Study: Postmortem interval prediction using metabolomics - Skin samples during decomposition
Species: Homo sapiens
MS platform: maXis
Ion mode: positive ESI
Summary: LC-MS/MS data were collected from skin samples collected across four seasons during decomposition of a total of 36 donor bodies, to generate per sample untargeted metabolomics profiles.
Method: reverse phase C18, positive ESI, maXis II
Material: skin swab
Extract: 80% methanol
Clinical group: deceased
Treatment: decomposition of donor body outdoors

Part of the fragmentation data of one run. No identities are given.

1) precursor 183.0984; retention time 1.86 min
[98.0684: 69, 119.1161: 28, 125.0500: 55, 131.9285: 74, 131.9473: 80, 131.9737: 85, 133.0275: 31, 133.0584: 74, 134.0369: 168, 137.0599: 75, 156.0821: 64, 159.9640: 56, 164.8129: 19, 165.0212: 82, 165.0908: 113, 166.0519: 141, 166.0966: 100, 167.1017: 69, 181.1238: 28, 183.0981: 999]

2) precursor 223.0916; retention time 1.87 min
[111.0429: 75, 113.0588: 100, 116.0910: 74, 153.0584: 64, 164.0633: 49, 177.0490: 48, 182.1441: 58, 185.0377: 73, 191.0184: 67, 193.1308: 67, 205.0429: 57, 218.9901: 67, 219.0118: 68, 223.0911: 999]

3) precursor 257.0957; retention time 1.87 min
[85.0645: 323, 95.0824: 295, 104.1149: 190, 111.0750: 163, 121.1083: 190, 158.1225: 295, 163.0773: 295, 177.1442: 159, 179.1108: 179, 181.0748: 187, 182.1167: 155, 183.0967: 187, 193.0827: 190, 195.0859: 163, 197.1041: 159, 200.1267: 225, 205.0377: 260, 209.0698: 253, 219.2033: 210, 233.0523: 194, 235.1012: 272, 238.0843: 291, 238.1065: 319, 239.0954: 179, 239.1483: 194, 240.1476: 167, 241.0959: 225, 257.0996: 999]

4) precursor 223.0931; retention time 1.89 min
[86.0917: 25, 99.0074: 59, 112.9939: 53, 118.0650: 60, 121.0661: 89, 124.9711: 54, 157.0927: 46, 158.0603: 49, 159.9705: 39, 163.0770: 56, 164.0706: 53, 168.0686: 46, 186.1319: 46, 190.0462: 13, 204.1267: 25, 206.0529: 45, 206.0887: 38, 207.0566: 23, 223.0937: 999]

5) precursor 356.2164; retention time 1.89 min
[99.0603: 71, 107.0842: 54, 149.0258: 66, 156.1357: 52, 183.1064: 48, 200.1585: 68, 205.0148: 76, 215.0866: 47, 223.0811: 114, 225.0897: 94, 228.1168: 55, 241.0887: 52, 251.1418: 54, 255.1232: 55, 257.1115: 52, 263.0831: 63, 269.1804: 53, 278.1781: 56, 285.0437: 60, 294.2185: 128, 295.1529: 75, 296.1242: 65, 296.1913: 201, 297.2059: 99, 302.1875: 63, 338.1880: 109, 354.1777: 66, 356.2172: 999]

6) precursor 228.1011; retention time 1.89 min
[105.0646: 120, 110.0925: 249, 116.0532: 387, 122.1062: 147, 149.0603: 999, 150.0662: 212, 154.0831: 152, 163.1021: 267, 170.1102: 313, 173.1552: 299, 181.0511: 359, 183.0876: 230, 184.9511: 327, 186.7771: 83, 209.1213: 493, 211.0521: 184, 211.1203: 226]

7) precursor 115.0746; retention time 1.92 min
[97.0644: 207, 110.9366: 58, 115.0733: 999]

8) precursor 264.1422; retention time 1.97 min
[95.0525: 190, 100.0743: 133, 101.0346: 231, 110.0692: 598, 118.0486: 240, 118.0797: 215, 120.0800: 999, 125.1040: 291, 130.0562: 158, 136.0676: 152, 139.0407: 130, 149.0618: 168, 163.1087: 139, 170.1436: 152, 183.1277: 139, 184.1304: 174, 188.1187: 142, 191.1707: 168, 204.1344: 117, 205.1926: 164, 211.0981: 155, 214.1082: 205, 219.1086: 158, 223.0736: 139, 223.0975: 120, 246.0359: 164, 262.1572: 126, 264.1402: 888]

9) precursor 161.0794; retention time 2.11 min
[105.0357: 178, 114.0923: 347, 115.0742: 148, 115.9865: 143, 125.0284: 111, 125.0686: 162, 143.0721: 792, 144.1415: 164, 155.0354: 167, 161.0778: 999]

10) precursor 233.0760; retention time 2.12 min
[105.0714: 49, 118.0496: 76, 118.9499: 56, 127.1308: 41, 142.1089: 50, 148.0527: 61, 148.1263: 56, 154.1194: 142, 160.0749: 53, 172.0917: 82, 172.1314: 999, 172.1630: 84, 174.1176: 42, 174.1484: 196, 197.0250: 48, 198.1439: 114, 200.0270: 38, 214.1734: 48, 215.1393: 49, 216.0848: 54, 216.1570: 390, 217.0477: 45, 217.1028: 46, 231.0067: 71]

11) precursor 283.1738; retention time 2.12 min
[85.0948: 163, 89.0571: 383, 116.0625: 200, 133.0888: 764, 134.0872: 154, 144.0978: 148, 157.0837: 195, 171.1381: 166, 177.0293: 151, 177.1128: 999, 191.1768: 258, 193.0929: 151, 195.0991: 212, 195.1197: 299, 205.9952: 151, 221.1231: 218, 235.0644: 154, 239.1229: 154, 239.1436: 369, 256.1075: 203, 262.1295: 145, 264.0232: 154, 264.1525: 148, 265.1325: 151, 265.2505: 340, 266.2529: 192, 267.1218: 174, 273.0531: 142]

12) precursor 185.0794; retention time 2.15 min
[86.0986: 69, 98.0269: 41, 112.9476: 23, 123.0766: 33, 125.0537: 43, 126.0529: 96, 133.0659: 49, 139.0585: 49, 139.1221: 62, 144.0738: 31, 144.1404: 51, 151.0739: 35, 153.0552: 137, 154.0552: 61, 156.0997: 13, 166.1081: 26, 167.0721: 84, 167.0900: 61, 167.1081: 68, 170.0420: 27, 185.0778: 999]

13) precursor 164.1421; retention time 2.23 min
[94.0677: 48, 95.0413: 20, 99.0411: 19, 105.0330: 39, 122.0319: 24, 135.1066: 23, 146.0638: 23, 147.1122: 26, 164.1424: 999]

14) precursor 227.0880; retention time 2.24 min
[95.0118: 41, 107.0318: 38, 145.0583: 42, 145.1023: 43, 149.0269: 38, 149.0592: 63, 167.0032: 44, 167.0704: 93, 167.1333: 47, 169.0274: 43, 170.1474: 44, 178.0658: 40, 181.0923: 41, 182.1474: 92, 183.1478: 37, 184.0979: 57, 184.1126: 53, 184.1350: 104, 186.1166: 68, 194.1205: 45, 207.0573: 40, 208.1308: 72, 209.0808: 39, 210.1152: 50, 210.1495: 74, 211.0983: 137, 211.1334: 74, 227.0873: 999]

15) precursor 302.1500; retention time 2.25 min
[87.0421: 267, 97.0295: 263, 123.0505: 442, 124.0863: 999, 140.1051: 346, 143.1064: 307, 144.0996: 666, 145.1040: 355, 171.1065: 469, 172.0233: 302, 181.0447: 271, 181.0753: 285, 185.1234: 661, 186.1305: 434, 188.0986: 320, 210.1473: 311, 227.0876: 285, 237.1567: 355, 240.1432: 276, 245.0925: 324, 256.1385: 482, 257.1785: 271, 273.0745: 302, 284.1890: 333, 284.7310: 337, 295.1107: 285, 300.1405: 333, 300.1821: 315]

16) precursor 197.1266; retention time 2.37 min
[93.0732: 27, 95.0399: 26, 95.0575: 131, 96.0584: 36, 105.0369: 38, 135.0526: 23, 135.0831: 91, 139.0706: 30, 150.0832: 30, 151.1261: 72, 163.0678: 12, 164.0830: 27, 168.0446: 25, 173.0533: 28, 178.0876: 23, 179.0676: 69, 179.1046: 28, 179.1492: 83, 181.0519: 25, 181.0799: 29, 182.1086: 32, 187.0145: 9, 197.1268: 999]

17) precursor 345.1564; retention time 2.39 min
[105.0336: 177, 110.0714: 325, 139.0703: 51, 139.9633: 37, 156.0726: 242, 162.0581: 36, 163.0745: 727, 164.0777: 96, 181.0802: 43, 185.0833: 104, 186.0998: 41, 190.0758: 58, 212.0964: 48, 224.0666: 101, 229.1216: 44, 241.1365: 38, 253.1478: 39, 273.0392: 36, 286.2085: 64, 327.1100: 44, 327.1810: 47, 327.2224: 44, 328.2014: 56, 343.1369: 40, 343.1697: 60, 343.2195: 122, 343.2646: 61, 345.1531: 999]

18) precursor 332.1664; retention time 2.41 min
[100.0395: 59, 100.0793: 38, 111.0375: 29, 118.0478: 52, 136.1163: 31, 146.0448: 489, 149.0588: 380, 150.0645: 61, 172.1285: 54, 187.0935: 34, 197.0377: 28, 215.0851: 63, 222.1509: 39, 225.0979: 32, 227.0813: 31, 240.1561: 62, 243.0470: 30, 244.1046: 69, 268.1384: 33, 284.1538: 49, 286.1612: 212, 287.1606: 39, 298.1675: 41, 313.0801: 31, 315.1205: 28, 316.1657: 35, 330.1777: 63, 332.1668: 999]

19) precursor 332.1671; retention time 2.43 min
[86.1001: 82, 116.0736: 114, 146.0143: 95, 146.0474: 273, 149.0280: 82, 149.0602: 735, 151.1022: 84, 163.1049: 167, 185.1635: 153, 191.1209: 82, 202.1351: 109, 213.1422: 86, 213.1606: 96, 227.1296: 112, 240.1390: 85, 240.1659: 91, 244.1162: 155, 286.1622: 199, 287.1665: 137, 288.1426: 107, 290.1111: 90, 298.1650: 96, 313.1297: 110, 313.1795: 94, 314.1928: 90, 315.0577: 90, 315.1346: 100, 332.1694: 999]

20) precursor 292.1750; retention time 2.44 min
[95.0761: 42, 102.0524: 231, 107.0520: 64, 107.0888: 42, 132.0659: 171, 163.1076: 41, 179.0667: 45, 185.0263: 40, 186.1420: 64, 188.1195: 53, 199.0951: 43, 209.1214: 67, 211.1368: 47, 212.1703: 49, 214.1470: 47, 229.1021: 45, 230.1755: 103, 232.1553: 97, 235.0685: 54, 237.1024: 43, 255.1280: 44, 258.1125: 55, 273.1765: 43, 274.1600: 57, 276.1586: 70, 285.1648: 46, 290.1973: 225, 292.1730: 999]

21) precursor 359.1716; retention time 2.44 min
[98.0952: 167, 100.0727: 138, 105.0372: 188, 112.0382: 112, 116.0659: 121, 124.0850: 154, 163.0750: 522, 170.0887: 193, 176.0575: 97, 184.1351: 157, 187.0915: 135, 190.1406: 341, 196.0841: 101, 197.0405: 119, 228.1316: 112, 229.1161: 284, 229.1504: 140, 232.1069: 132, 244.1670: 171, 250.1185: 115, 270.2143: 112, 281.1865: 123, 295.1968: 103, 301.1560: 106, 325.2144: 121, 342.2259: 172, 357.1916: 179, 359.1685: 999]

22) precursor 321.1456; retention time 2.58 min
[95.0836: 73, 98.0537: 75, 116.0745: 144, 116.1081: 77, 119.0814: 137, 126.1024: 77, 166.0523: 277, 173.1251: 109, 177.0910: 82, 178.0895: 182, 190.1255: 77, 205.0860: 72, 211.1397: 110, 221.1087: 104, 234.0434: 79, 240.1607: 89, 257.0810: 77, 257.1453: 244, 258.1246: 86, 258.1515: 96, 259.1532: 95, 260.1670: 75, 275.1394: 70, 276.1664: 164, 280.1516: 90, 299.2302: 101, 319.2041: 195, 321.1452: 999]

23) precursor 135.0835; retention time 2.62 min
[134.0347: 114, 135.0866: 999, 135.1205: 141]

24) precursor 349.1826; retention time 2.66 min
[111.0791: 36, 157.0841: 183, 174.1116: 170, 175.0951: 999, 176.0954: 102, 274.1551: 30, 329.2389: 52, 330.2409: 36, 347.1953: 28, 347.2215: 29, 347.2666: 57]

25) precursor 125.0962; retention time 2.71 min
[81.0637: 25, 83.0793: 22, 84.9607: 15, 97.0644: 20, 97.1000: 209, 107.0828: 155, 125.0946: 999]

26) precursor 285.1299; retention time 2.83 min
[101.0619: 29, 112.0859: 150, 154.1314: 30, 172.0903: 36, 172.1263: 60, 173.1258: 31, 182.1584: 34, 195.0984: 37, 209.1123: 36, 214.1422: 34, 228.1973: 36, 236.0932: 30, 242.0289: 30, 247.0930: 40, 247.1431: 31, 248.1276: 63, 250.1518: 38, 251.1046: 30, 252.1936: 44, 266.1392: 34, 266.1838: 51, 267.1778: 41, 269.0993: 60, 283.1016: 30, 283.1371: 88, 283.1622: 114, 283.2095: 300, 285.1293: 999]

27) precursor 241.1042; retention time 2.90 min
[88.0338: 51, 95.0820: 64, 119.0551: 44, 125.1007: 47, 126.0454: 51, 126.0932: 60, 138.1070: 47, 151.1080: 70, 157.0983: 46, 163.0776: 53, 165.1498: 66, 167.1102: 50, 169.0344: 80, 170.1004: 48, 171.0708: 53, 177.1091: 57, 178.1228: 46, 189.1015: 44, 191.0933: 45, 194.1444: 71, 194.1702: 46, 206.1190: 76, 207.1313: 45, 222.1693: 121, 224.0960: 85, 224.1265: 222, 225.1026: 166, 241.1037: 999]

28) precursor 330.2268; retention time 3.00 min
[140.1082: 48, 149.0604: 162, 154.1197: 102, 155.0755: 28, 158.1139: 223, 172.1304: 624, 173.1308: 64, 209.1158: 45, 247.0764: 30, 252.1939: 65, 254.2126: 35, 258.1709: 36, 266.2184: 40, 270.2085: 129, 271.2162: 44, 272.2260: 96, 292.2307: 29, 293.2314: 48, 294.1791: 27, 300.1387: 29, 310.2267: 44, 311.2269: 31, 312.1886: 30, 312.2322: 29, 313.1721: 30, 314.2069: 28, 328.2453: 340, 330.2266: 999]

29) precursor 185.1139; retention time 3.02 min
[86.0937: 41, 87.0810: 19, 95.0493: 25, 95.0940: 22, 109.0960: 39, 121.0996: 36, 124.0795: 26, 126.1274: 31, 130.1210: 53, 141.1029: 20, 163.1065: 19, 167.1097: 31, 168.1729: 47, 179.0226: 36, 185.1142: 999]

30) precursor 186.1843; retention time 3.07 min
[99.0781: 9, 111.0745: 9, 112.1103: 20, 121.0952: 25, 125.0627: 15, 125.0998: 21, 128.1090: 16, 130.0859: 17, 130.1230: 28, 131.1198: 15, 139.0694: 17, 140.1148: 14, 141.0907: 19, 149.0974: 18, 149.1261: 16, 150.1191: 14, 151.1081: 16, 155.1134: 13, 163.1177: 11, 167.0617: 11, 168.1540: 19, 168.1741: 32, 169.0755: 9, 169.1733: 26, 170.1203: 11, 180.0169: 11, 186.1826: 999]

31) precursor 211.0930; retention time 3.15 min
[95.0849: 22, 98.9582: 16, 98.9889: 21, 105.0290: 71, 105.0702: 34, 107.0868: 16, 109.0678: 17, 109.1043: 29, 118.0680: 15, 131.0749: 14, 135.1108: 19, 149.0603: 198, 150.0642: 17, 150.0916: 21, 151.1008: 16, 155.0364: 15, 163.1057: 16, 164.1125: 39, 164.1338: 19, 174.0986: 17, 177.0644: 21, 177.0807: 25, 184.1014: 18, 192.0804: 16, 193.0689: 17, 193.1104: 36, 193.1542: 34, 211.0923: 999]

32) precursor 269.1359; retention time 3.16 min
[95.0896: 19, 105.0709: 16, 116.0317: 21, 136.0665: 18, 145.1026: 20, 159.0712: 16, 162.0928: 18, 176.1466: 19, 187.1358: 20, 190.1244: 22, 192.1337: 18, 193.0977: 22, 193.1267: 23, 204.0628: 20, 207.0439: 20, 208.1004: 17, 210.1152: 24, 215.0977: 22, 216.1403: 17, 232.1423: 18, 249.1981: 17, 250.1520: 26, 251.1429: 45, 252.1501: 31, 253.1109: 24, 267.1210: 208, 267.1930: 38, 269.1355: 999]

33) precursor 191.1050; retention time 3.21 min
[93.0697: 66, 98.1060: 89, 99.0801: 138, 100.0837: 79, 105.0577: 82, 107.0494: 69, 109.0662: 65, 117.0809: 63, 117.0965: 92, 121.0717: 73, 126.0967: 183, 128.0120: 101, 130.1255: 140, 131.0484: 71, 144.1150: 68, 145.1081: 122, 147.0414: 68, 149.0500: 63, 154.0928: 101, 155.0903: 216, 163.1183: 112, 172.1055: 125, 173.0997: 384, 174.0943: 96, 174.1228: 239, 183.0446: 71, 189.0957: 105, 191.1017: 999]

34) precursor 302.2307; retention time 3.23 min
[100.0759: 17, 127.0678: 13, 130.1246: 31, 132.0836: 10, 163.1143: 11, 181.1204: 10, 186.1576: 15, 188.0873: 11, 189.1086: 15, 224.1931: 24, 227.0702: 13, 231.1716: 10, 242.2084: 418, 243.2122: 66, 244.1872: 15, 244.2111: 16, 247.0800: 12, 257.1923: 10, 266.1319: 17, 267.1415: 12, 267.1960: 14, 283.1931: 16, 284.1362: 27, 286.1185: 14, 286.1533: 16, 300.1801: 23, 300.2221: 29, 302.2312: 999]

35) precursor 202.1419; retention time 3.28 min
[86.0960: 187, 88.0311: 72, 89.0457: 51, 104.0726: 76, 118.0910: 107, 119.0723: 112, 132.1017: 999, 133.0883: 83, 133.1049: 140, 137.0936: 123, 140.0978: 60, 153.0900: 101, 156.1203: 169, 156.1382: 91, 166.1069: 55, 169.0262: 64, 173.1255: 82, 175.1414: 60, 183.1018: 57, 184.0923: 80, 184.1279: 394, 185.0843: 82, 202.1408: 773]

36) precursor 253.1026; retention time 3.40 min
[91.0569: 33, 95.0806: 116, 99.0861: 39, 100.0697: 34, 112.0740: 50, 121.0059: 47, 137.0894: 61, 139.0305: 36, 163.0757: 66, 166.0719: 36, 168.0381: 42, 168.0590: 44, 173.0632: 43, 193.0883: 37, 208.1796: 37, 218.1505: 48, 225.1079: 36, 234.0992: 37, 235.0760: 34, 235.1004: 47, 235.1399: 76, 235.1848: 33, 236.0883: 34, 236.1080: 80, 236.1616: 642, 237.1651: 83, 251.0575: 34, 253.1051: 999]

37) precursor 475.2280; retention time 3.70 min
[142.1194: 28, 161.0927: 31, 190.0732: 28, 196.1242: 40, 219.1457: 36, 233.0760: 42, 249.1082: 999, 250.0729: 34, 250.1113: 140, 251.1141: 35, 253.1278: 43, 283.1093: 30, 286.1893: 34, 301.1407: 28, 302.1150: 31, 311.2019: 38, 323.2300: 29, 338.2215: 29, 387.1841: 29, 413.2364: 30, 425.2352: 29, 442.1980: 35, 455.2977: 37, 472.2423: 34, 472.2936: 42, 473.2373: 34, 473.2941: 151, 475.2322: 91]

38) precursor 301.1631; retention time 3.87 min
[91.0599: 77, 140.0988: 100, 146.0855: 95, 151.1157: 80, 161.0888: 98, 162.0946: 124, 170.1158: 116, 172.1321: 247, 179.1071: 103, 186.1456: 129, 195.0930: 85, 201.1595: 75, 212.1236: 92, 212.1553: 88, 225.1109: 164, 235.1077: 74, 242.2072: 80, 243.1238: 115, 247.1240: 75, 264.1931: 161, 266.1599: 74, 267.2015: 76, 282.1954: 143, 283.1500: 999, 284.1490: 187, 284.1914: 219, 285.1659: 85, 301.1656: 152]

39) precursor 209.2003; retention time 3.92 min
[91.0565: 23, 95.0485: 36, 97.8584: 27, 102.0995: 28, 105.0330: 207, 105.0658: 41, 111.0860: 35, 119.0696: 27, 121.0834: 29, 121.1076: 32, 123.0418: 26, 125.0677: 37, 131.0845: 26, 133.0704: 23, 135.0850: 29, 147.1146: 28, 149.0224: 40, 149.0597: 402, 149.0874: 28, 163.0839: 40, 163.1116: 68, 165.1175: 26, 167.1022: 43, 175.1156: 41, 191.1033: 72, 193.1141: 63, 193.1608: 27, 209.1997: 999]

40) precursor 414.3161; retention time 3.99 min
[149.0587: 126, 167.0743: 109, 181.1260: 153, 186.1488: 120, 189.1116: 98, 198.1478: 102, 208.0948: 131, 211.0871: 151, 211.1306: 101, 225.1103: 202, 226.1422: 182, 227.1187: 238, 228.1928: 374, 242.2201: 152, 245.1845: 116, 272.1871: 129, 272.2216: 104, 293.0974: 110, 293.2101: 103, 295.2278: 120, 396.2419: 184, 396.3060: 125, 397.2160: 125, 398.2948: 196, 412.1706: 143, 412.2451: 263, 412.3107: 317, 414.3121: 999]

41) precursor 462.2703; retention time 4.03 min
[118.0479: 200, 121.0675: 86, 122.0631: 99, 163.0744: 95, 164.0767: 116, 168.0655: 185, 174.1125: 130, 189.1093: 128, 225.1104: 99, 227.1297: 145, 245.1410: 102, 256.1513: 213, 257.1538: 101, 261.1087: 507, 262.1082: 147, 262.1384: 88, 292.1805: 150, 293.2110: 206, 311.0483: 93, 326.2165: 122, 343.1767: 86, 427.2263: 96, 446.2293: 112, 459.2866: 94, 460.2292: 245, 460.2893: 766, 460.3227: 999, 462.2701: 993]

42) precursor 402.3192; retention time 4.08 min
[90.0562: 32, 116.1064: 210, 173.1181: 35, 186.1847: 30, 198.1811: 50, 202.1469: 32, 211.1299: 29, 214.1835: 55, 216.1375: 53, 216.1942: 122, 217.1952: 33, 240.1904: 44, 258.2069: 118, 272.1646: 31, 284.2248: 38, 288.2160: 368, 289.2222: 60, 293.2070: 106, 294.2144: 62, 312.2162: 32, 349.2115: 30, 383.2802: 35, 384.2663: 40, 384.3047: 80, 385.2648: 35, 400.2318: 67, 400.3004: 123, 402.3182: 999]

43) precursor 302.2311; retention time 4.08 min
[105.0318: 82, 156.1395: 140, 163.0743: 119, 168.1398: 119, 170.1187: 173, 184.1354: 331, 187.1114: 85, 188.1325: 94, 202.1072: 82, 221.1875: 123, 226.1786: 87, 240.2033: 114, 240.2270: 147, 241.1756: 95, 259.1160: 85, 266.1768: 83, 266.2129: 87, 267.1903: 124, 282.1754: 180, 282.2007: 160, 283.1553: 153, 284.1829: 165, 284.2162: 348, 285.1725: 104, 285.2209: 85, 300.2137: 89, 300.2506: 170, 302.2335: 999]

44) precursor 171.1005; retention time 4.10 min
[85.0576: 70, 91.0520: 51, 93.0686: 141, 99.0423: 217, 101.0195: 207, 105.0290: 82, 107.0897: 80, 108.0685: 55, 108.0892: 36, 111.0421: 59, 115.0303: 95, 119.0300: 95, 125.0826: 57, 125.0999: 116, 130.0650: 79, 135.0820: 92, 136.0000: 24, 136.0329: 57, 141.0585: 61, 152.0801: 95, 153.0924: 91, 154.1189: 63, 166.8553: 49, 171.0988: 999]

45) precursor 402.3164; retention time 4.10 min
[116.1058: 267, 117.1116: 40, 142.0486: 19, 142.1119: 19, 155.1056: 25, 161.0938: 22, 173.1215: 23, 189.1124: 22, 211.1287: 29, 216.1896: 105, 240.1955: 27, 270.2097: 29, 272.2150: 32, 273.1569: 20, 288.2137: 474, 289.2249: 61, 293.2002: 62, 295.2225: 19, 382.2296: 19, 382.2798: 29, 383.1957: 21, 384.2470: 25, 384.3158: 27, 385.2215: 20, 400.2016: 19, 400.2667: 45, 400.3003: 71, 402.3175: 999]

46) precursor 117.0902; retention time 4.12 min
[88.0775: 425, 117.0925: 999]

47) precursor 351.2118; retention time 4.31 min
[123.0811: 12, 135.0833: 11, 137.0385: 10, 141.0865: 12, 163.0226: 12, 165.0848: 12, 177.0694: 12, 179.1382: 11, 181.1227: 16, 194.1232: 11, 195.0996: 14, 221.1145: 12, 237.0991: 13, 239.0808: 14, 289.2187: 11, 306.2065: 15, 307.2284: 11, 315.2049: 25, 331.1827: 17, 331.2353: 18, 332.1935: 14, 332.2578: 14, 333.1180: 30, 333.2085: 23, 335.2253: 22, 349.1959: 424, 349.2790: 11, 351.2125: 999]

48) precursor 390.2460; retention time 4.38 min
[100.0342: 253, 113.0882: 95, 118.0472: 406, 173.1261: 153, 175.1430: 94, 189.0998: 159, 191.1003: 109, 200.1267: 100, 211.1340: 89, 218.1755: 86, 227.1303: 85, 229.1472: 86, 239.1545: 98, 243.1097: 172, 253.1718: 189, 277.1820: 85, 277.2086: 126, 334.2146: 94, 335.2442: 91, 352.2139: 140, 353.2556: 126, 371.2015: 97, 371.2297: 88, 371.2564: 105, 375.2993: 86, 388.2095: 91, 388.2649: 265, 390.2450: 999]

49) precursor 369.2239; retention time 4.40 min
[109.1005: 50, 118.0890: 46, 157.0856: 46, 167.0649: 50, 179.1072: 100, 187.1076: 54, 193.1165: 79, 195.1004: 57, 209.1149: 93, 211.1207: 54, 213.1504: 56, 228.1247: 57, 254.1653: 77, 256.1488: 64, 268.1544: 45, 277.1740: 46, 277.2131: 116, 281.1345: 488, 291.1873: 68, 293.2049: 96, 349.2053: 63, 351.2205: 69, 353.2608: 124, 354.2195: 124, 354.2746: 48, 367.2097: 513, 367.2889: 82, 369.2248: 999]

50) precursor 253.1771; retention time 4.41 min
[92.0554: 169, 97.0667: 199, 97.1008: 134, 109.0912: 158, 111.0886: 130, 126.1008: 111, 130.1237: 134, 138.1034: 188, 150.1030: 95, 164.1397: 95, 165.0421: 102, 166.1262: 181, 174.1385: 118, 177.0792: 107, 188.1554: 134, 190.0894: 100, 193.1142: 153, 198.1593: 121, 206.1552: 114, 212.1756: 95, 216.1078: 160, 233.1446: 232, 235.1686: 95, 235.2111: 102, 236.1178: 139, 237.1290: 95, 237.1511: 97, 253.1801: 999]

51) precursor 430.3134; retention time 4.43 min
[95.0864: 21, 102.0525: 31, 109.1022: 18, 158.1166: 36, 168.1352: 18, 172.1375: 30, 179.1055: 21, 182.1882: 105, 186.1453: 32, 196.1293: 22, 200.1954: 31, 211.1360: 25, 222.1092: 29, 229.1445: 26, 242.2078: 535, 243.2072: 65, 259.1207: 19, 260.2183: 40, 311.2213: 24, 370.2805: 51, 371.3002: 19, 396.2976: 22, 398.3039: 20, 410.2654: 19, 412.2700: 34, 428.2749: 79, 428.3364: 71, 430.3121: 999]
